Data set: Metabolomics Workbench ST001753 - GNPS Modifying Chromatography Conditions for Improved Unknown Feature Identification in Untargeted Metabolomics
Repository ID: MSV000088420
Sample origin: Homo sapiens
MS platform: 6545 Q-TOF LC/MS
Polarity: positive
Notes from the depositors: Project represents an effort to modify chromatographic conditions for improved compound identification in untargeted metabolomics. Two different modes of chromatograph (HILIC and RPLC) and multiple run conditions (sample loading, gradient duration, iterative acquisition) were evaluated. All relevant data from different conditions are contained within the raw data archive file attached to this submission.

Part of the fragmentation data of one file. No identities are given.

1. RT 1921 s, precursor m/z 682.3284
72.081:7 130.063:11 175.118:8 254.148:10 254.193:7 264.130:31 321.228:7 332.196:7 349.222:38 363.144:5 445.174:7 458.708:7 478.185:10 493.204:24 507.723:13 530.203:7 569.189:5 587.071:6 589.200:7 623.697:5 625.600:5 633.278:7 638.779:6 640.827:12 646.323:5 651.290:7 652.813:9 653.285:5 658.313:6 667.314:14 667.829:5 670.225:5 673.320:22 673.822:7 678.650:9 682.326:100

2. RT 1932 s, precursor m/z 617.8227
60.057:3 86.095:5 116.106:3 136.075:3 166.059:4 170.061:3 175.118:9 181.109:2 186.076:3 211.091:3 224.151:2 225.167:6 226.153:2 240.130:6 299.137:4 333.137:2 370.712:3 429.167:4 431.157:2 449.872:3 464.187:4 495.736:3 504.226:3 539.770:3 559.814:6 560.765:5 560.812:3 561.279:7 587.653:3 594.803:2 599.796:3 608.812:8 609.296:4 610.337:4 612.190:3 617.822:100

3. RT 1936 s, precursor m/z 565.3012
70.067:4 72.079:6 84.081:3 126.055:7 127.056:3 128.985:19 137.080:4 167.087:3 173.121:3 199.106:9 215.112:7 226.116:4 226.153:4 290.161:7 298.167:4 299.097:8 299.139:11 300.139:3 317.089:4 333.141:5 372.209:5 393.212:3 416.183:4 439.249:6 443.244:5 445.715:4 453.194:3 461.108:4 466.236:3 473.246:5 488.066:4 515.771:16 516.265:4 538.469:9 542.458:3 565.303:100

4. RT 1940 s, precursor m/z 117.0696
55.935:5 60.987:6 67.935:4 71.930:100 72.938:81 72.987:5 84.937:7 88.932:25

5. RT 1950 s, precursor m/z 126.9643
40.970:12 50.953:22 53.939:38 55.017:23 55.934:16 56.941:11 57.935:100 64.951:18 70.942:35 81.071:19 85.050:25 85.933:13 85.963:17 97.011:6 98.962:21 99.054:8

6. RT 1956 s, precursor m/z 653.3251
85.028:9 121.083:4 133.062:7 146.114:8 170.091:3 183.080:8 232.138:5 271.095:9 335.163:4 339.204:4 355.066:3 362.165:5 382.132:4 390.122:4 436.132:3 441.269:3 477.053:7 477.291:16 482.955:4 486.861:4 522.614:9 530.791:11 536.115:9 582.306:4 584.076:6 596.276:4 609.714:5 612.938:4 613.008:16 615.940:6 617.101:4 620.081:4 625.305:4 630.775:8 636.254:4 653.330:100

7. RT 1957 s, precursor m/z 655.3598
70.065:9 72.082:27 73.084:3 86.095:5 119.089:3 130.094:6 158.093:4 175.106:12 185.058:8 208.144:9 213.086:3 232.128:4 242.076:3 272.141:3 285.136:3 289.153:5 295.123:3 298.019:5 304.128:3 316.127:5 349.222:14 359.123:7 372.141:4 414.165:3 418.187:12 473.966:3 486.953:7 504.180:3 506.162:3 535.288:6 565.638:4 596.854:6 598.828:4 608.950:3 646.368:7 655.366:100

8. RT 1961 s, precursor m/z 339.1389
85.063:49 88.110:47 93.068:48 113.069:37 121.063:31 121.102:49 123.041:47 125.095:52 133.102:64 136.050:40 137.055:55 137.096:33 151.038:62 159.080:50 163.071:42 166.063:38 181.088:36 192.009:36 193.083:94 205.087:36 209.074:100 217.053:31 223.873:49 229.155:70 237.069:39 238.965:51 251.730:33 265.103:32 276.951:40 279.115:40 298.876:36 308.221:40 311.025:59 320.798:43 337.181:60 339.136:71

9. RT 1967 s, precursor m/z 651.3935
90.063:14 97.013:6 114.059:47 115.056:74 117.075:7 120.082:10 133.085:9 158.087:29 159.081:100 161.116:20 177.111:12 202.111:21 203.107:88 246.132:6 247.134:14 249.144:6 263.132:16 288.209:9 291.159:11 307.127:15 318.994:6 355.071:6 389.180:9 414.115:6 458.230:12 472.674:12 475.163:7 493.221:14 542.755:10 550.779:10 555.317:7 599.333:13 613.721:10 642.233:9 645.314:12 651.397:12

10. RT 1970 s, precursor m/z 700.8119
102.054:18 136.073:42 166.084:13 173.092:15 174.056:27 174.083:36 225.167:19 229.114:14 231.099:18 253.117:100 259.091:68 292.131:12 298.084:29 303.093:16 365.073:14 369.140:15 446.220:14 447.757:23 490.733:39 539.277:29 542.294:20 563.750:16 572.266:27 579.752:14 581.169:11 613.959:18 618.263:18 634.304:17 641.286:19 653.941:42 655.182:19 674.315:30 674.783:14 691.743:13 692.798:18 700.806:35

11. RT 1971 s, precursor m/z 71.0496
41.040:47 53.039:30 53.939:100 57.933:6

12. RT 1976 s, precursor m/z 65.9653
65.965:100

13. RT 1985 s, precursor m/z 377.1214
84.960:17 88.040:24 99.080:15 117.069:18 122.026:16 134.058:14 152.992:14 165.069:25 177.127:16 187.084:14 188.061:16 188.095:19 189.100:29 205.095:44 206.102:51 225.101:14 228.019:17 229.106:25 231.113:13 252.103:23 259.106:19 260.097:15 264.150:14 267.107:17 276.105:33 289.097:13 299.101:72 301.091:55 308.111:13 315.136:26 317.110:100 331.199:15 333.123:14 345.079:55 360.128:14 371.160:24

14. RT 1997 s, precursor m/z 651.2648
133.089:4 160.115:7 193.094:11 217.101:6 231.074:4 237.088:5 288.191:4 315.131:15 319.129:5 334.145:4 360.952:4 389.175:5 399.219:9 401.712:5 412.985:3 427.150:8 434.745:4 445.163:14 482.746:6 485.114:3 501.012:7 521.209:3 524.653:4 526.157:5 544.321:7 548.280:5 582.715:5 586.995:12 613.242:4 620.766:8 623.799:7 633.159:6 637.774:4 642.314:7 642.775:7 651.264:100

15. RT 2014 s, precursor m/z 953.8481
173.127:9 201.124:1 300.176:1 301.199:2 317.213:4 327.201:5 409.190:1 711.399:8 712.851:3 763.381:6 763.875:4 765.776:2 782.371:2 811.103:7 811.788:3 842.113:5 848.450:4 853.757:1 856.324:6 866.557:2 887.463:3 903.702:2 910.498:3 930.214:4 939.992:3 941.009:1 953.847:100

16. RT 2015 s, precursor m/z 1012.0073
102.054:1 129.102:1 253.115:2 255.048:1 373.165:2 643.255:1 711.072:1 884.643:2 897.625:1 946.439:3 976.087:1 980.229:1 981.462:1 983.143:2 1002.999:1 1003.487:1 1012.005:100

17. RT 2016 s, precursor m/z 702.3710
44.050:2 72.081:1 87.055:2 101.073:1 104.052:1 110.072:1 113.070:1 157.128:1 159.113:1 203.133:1 204.075:1 254.154:1 256.162:1 299.167:1 335.188:1 349.177:1 360.177:1 385.189:1 394.226:1 446.728:2 487.243:1 586.315:3 597.013:1 621.323:1 636.830:2 641.318:3 649.354:1 650.332:1 671.187:1 671.299:2 687.855:1 692.857:2 693.369:1 696.673:1 699.342:1 702.369:100

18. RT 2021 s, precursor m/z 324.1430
46.066:36 75.099:23 84.079:32 86.061:15 86.094:30 96.937:25 97.099:18 100.037:15 109.047:24 125.022:23 127.039:22 141.015:34 147.116:24 148.999:18 165.001:44 172.111:22 175.088:16 180.066:14 183.022:22 183.079:49 185.007:13 192.138:17 195.096:22 199.856:22 204.134:21 208.062:22 212.999:31 220.116:21 246.118:27 252.155:52 265.110:13 274.111:23 279.170:38 280.154:100 292.158:23 324.140:29

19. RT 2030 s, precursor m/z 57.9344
42.033:17 42.089:1 43.041:16 52.266:2 55.933:5 57.935:100

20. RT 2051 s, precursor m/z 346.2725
101.023:12 215.117:100 259.040:4 269.128:10 287.035:6 301.150:7 305.046:27 315.132:5 346.272:13

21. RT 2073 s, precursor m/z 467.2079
86.097:100 110.069:29 111.074:37 127.071:50 132.100:57 147.072:40 152.097:24 176.118:23 176.957:19 184.068:36 186.104:28 191.067:36 199.145:45 209.080:20 253.108:25 254.146:30 257.024:45 262.134:18 281.137:17 288.160:42 290.169:26 309.099:47 322.176:17 323.046:29 333.046:31 349.084:20 353.155:23 378.966:36 386.167:18 387.120:21 394.841:33 406.232:25 426.325:17 435.174:18 449.275:19 449.804:19

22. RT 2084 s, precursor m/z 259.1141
43.050:8 81.069:34 84.959:72 85.894:4 105.111:9 111.891:17 120.880:25 125.889:6 129.877:14 137.028:26 140.911:16 164.872:100 165.868:6 167.860:13 169.870:7 172.115:28 173.094:24 173.872:13 173.899:5 180.866:65 184.865:60 185.131:8 185.806:6 186.917:10 193.065:11 200.905:11 213.125:19 222.077:8 230.050:20 242.183:8 244.081:5

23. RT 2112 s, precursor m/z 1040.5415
110.073:9 208.139:1 236.133:4 274.091:4 371.159:1 394.221:4 422.215:1 533.256:3 578.145:2 653.210:1 786.129:2 796.343:7 889.891:4 949.668:2 960.124:1 988.026:1 1018.824:7 1023.229:1 1027.139:3 1031.078:4 1032.130:2 1034.172:5 1036.468:6 1037.614:7 1038.976:1 1040.536:100

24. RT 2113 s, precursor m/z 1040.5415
225.108:4 394.219:3 539.087:1 569.974:3 796.350:3 814.331:4 835.708:5 913.479:7 928.435:1 942.219:1 960.212:2 968.717:8 983.411:3 1008.213:5 1008.567:4 1008.625:1 1015.535:2 1040.536:100

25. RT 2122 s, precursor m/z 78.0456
49.988:26 51.022:86 52.031:79 52.181:17 52.443:18 78.047:100

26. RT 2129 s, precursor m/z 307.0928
56.965:44 57.033:6 81.032:5 96.994:12 123.077:5 135.024:7 141.066:9 144.091:6 145.099:26 159.087:8 159.115:27 173.126:12 175.029:9 189.124:6 192.955:5 197.065:12 199.075:19 203.037:11 203.049:10 204.032:6 215.003:4 215.072:80 217.087:100 217.879:12 243.066:29 256.866:5 261.078:85 262.081:6 271.125:7

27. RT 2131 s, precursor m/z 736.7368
72.081:5 120.080:5 172.072:4 207.108:3 233.127:3 382.159:2 396.202:2 404.151:9 421.177:7 493.188:2 519.174:4 519.196:4 546.630:4 550.124:2 551.113:2 551.228:3 573.710:4 600.332:3 644.699:2 654.703:3 657.680:3 668.193:2 691.669:2 692.723:3 693.197:2 701.203:4 701.712:5 705.229:4 706.237:3 710.219:2 711.343:3 718.729:4 727.732:27 728.229:20 728.722:8 736.736:100

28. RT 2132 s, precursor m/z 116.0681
43.056:6 44.992:9 55.935:100 57.936:6 59.930:8 70.066:27 71.930:24 72.082:10 72.937:14 74.934:9 89.038:4 99.082:4

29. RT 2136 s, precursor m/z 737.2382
70.066:8 72.081:10 86.098:9 96.082:4 120.080:5 160.910:4 182.080:8 199.069:6 218.090:4 229.061:5 332.070:5 404.155:8 422.172:4 501.998:9 562.306:7 609.266:5 619.696:4 631.155:4 633.215:6 648.706:4 668.199:5 693.231:5 704.217:4 710.698:6 718.724:4 719.221:9 719.726:5 720.221:4 721.734:10 726.232:4 727.728:44 728.225:28 728.727:32 729.219:12 729.710:4 737.236:100

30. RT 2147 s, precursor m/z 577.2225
86.096:23 117.043:14 190.082:15 209.089:7 223.157:8 259.129:13 311.144:11 341.102:7 352.167:11 355.065:9 375.063:10 406.171:8 451.387:21 459.207:14 479.184:15 482.675:14 485.242:9 511.178:8 518.184:10 533.673:8 539.009:20 541.716:16 544.219:13 545.105:8 548.195:9 549.208:12 552.208:11 559.252:18 561.722:19 562.210:53 562.706:9 567.214:9 568.222:16 568.739:14 572.821:11 577.222:100

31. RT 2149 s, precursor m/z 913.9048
205.116:20 274.179:25 343.123:9 414.162:19 433.734:13 443.243:8 444.246:13 545.201:27 547.739:26 551.120:18 604.192:12 630.297:11 658.279:100 678.217:13 755.338:17 769.409:9 785.393:14 790.140:10 791.707:8 800.926:27 812.874:13 813.766:8 835.405:7 837.417:33 854.144:9 856.624:25 859.708:8 868.819:12 871.636:27 872.941:21 873.329:17 882.347:9 895.911:8 905.856:15 907.714:8 913.898:40

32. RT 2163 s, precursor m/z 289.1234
53.937:6 55.017:10 71.049:24 72.093:19 81.069:13 92.056:7 108.045:5 117.072:28 120.078:16 134.988:12 140.109:10 162.881:15 166.870:27 171.009:6 171.988:8 172.984:6 173.008:23 173.031:7 173.956:19 179.082:6 188.073:5 188.856:5 197.004:20 197.130:5 199.020:100 199.062:6 200.024:14 218.968:17 227.021:8 228.001:20 243.010:49 289.120:18

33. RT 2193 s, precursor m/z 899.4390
251.174:5 269.034:2 355.066:6 377.086:5 419.233:3 497.122:3 541.160:5 674.282:5 689.623:9 770.691:9 772.028:10 796.657:12 798.108:5 805.000:3 824.925:8 832.115:6 840.156:17 846.783:4 847.617:6 856.601:6 861.430:6 870.152:9 881.402:2 887.438:15 892.040:7 892.362:4 893.336:6 894.381:9 895.197:3 895.438:4 895.614:3 895.803:6 896.028:6 896.511:3 899.440:100

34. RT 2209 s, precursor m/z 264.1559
79.016:32 84.054:7 88.974:13 95.084:66 98.990:13 100.111:52 100.968:30 112.086:22 117.068:11 119.048:46 127.862:25 128.104:22 129.069:47 139.038:48 149.058:21 149.983:25 150.124:31 151.074:23 152.018:29 157.873:100 161.067:10 164.011:43 167.080:28 180.077:13 183.872:26 191.065:11 201.862:40 202.127:44 204.105:26 205.116:55 220.084:23 221.060:69 222.112:22 229.122:29 232.989:19 264.159:55

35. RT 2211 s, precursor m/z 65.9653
49.945:46 49.972:2 51.940:38 56.963:5 65.966:100

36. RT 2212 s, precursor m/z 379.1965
83.051:70 99.077:46 120.079:100 125.021:59 141.052:85 148.113:27 168.026:46 173.049:60 180.076:38 189.163:33 203.063:26 204.887:28 205.956:33 213.091:53 218.115:37 223.132:44 235.001:63 235.035:31 248.039:38 249.790:66 268.125:51 285.078:57 285.146:53 289.075:27 290.120:27 303.158:44 307.113:29 317.097:55 319.189:41 321.171:46 329.148:46 330.026:27 330.999:33 334.164:81 343.099:58 349.127:42

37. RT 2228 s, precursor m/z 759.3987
120.079:8 173.130:2 263.123:2 357.221:7 365.026:2 413.506:3 482.210:6 534.800:7 541.391:1 564.276:10 654.438:7 660.280:6 663.715:4 663.978:3 667.066:4 678.991:3 687.606:6 692.335:7 701.388:3 705.481:2 709.598:2 710.098:2 715.982:2 728.374:1 738.311:2 739.712:2 741.998:10 742.524:6 745.372:3 748.305:7 748.944:4 750.794:6 754.329:5 759.395:100

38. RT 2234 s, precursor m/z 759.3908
86.060:68 129.100:41 201.122:33 235.145:20 320.127:42 346.106:32 353.175:26 372.212:17 386.141:36 411.116:15 431.095:13 459.803:38 503.235:12 517.016:31 533.302:13 537.128:16 555.720:32 581.749:14 608.858:12 625.669:22 639.054:20 691.842:75 692.091:13 709.350:23 720.160:21 724.073:12 726.515:28 737.632:22 742.090:30 751.038:23 754.520:62 759.398:100

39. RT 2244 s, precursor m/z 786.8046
70.065:5 86.095:3 110.072:7 175.114:3 304.136:3 311.135:3 322.148:4 403.170:4 499.753:5 524.751:3 593.029:4 606.286:8 655.327:6 656.332:4 656.833:3 676.039:4 750.332:4 758.187:4 760.777:5 761.351:4 761.376:3 764.305:2 764.980:5 766.307:5 769.615:3 771.345:3 774.170:5 780.624:2 783.001:3 783.210:5 786.802:100

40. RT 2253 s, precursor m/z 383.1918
69.071:30 71.086:17 80.952:6 81.069:26 100.111:29 110.071:24 115.075:10 123.080:17 139.979:31 161.097:17 162.100:30 173.093:13 175.075:10 175.108:6 178.090:20 182.086:10 188.967:29 191.108:9 203.102:6 211.092:22 227.078:30 237.108:26 249.150:14 271.044:9 277.822:20 277.953:10 289.115:24 293.119:25 298.966:14 301.182:11 323.180:44 325.285:6 337.160:8 342.951:28 364.767:17 383.196:100
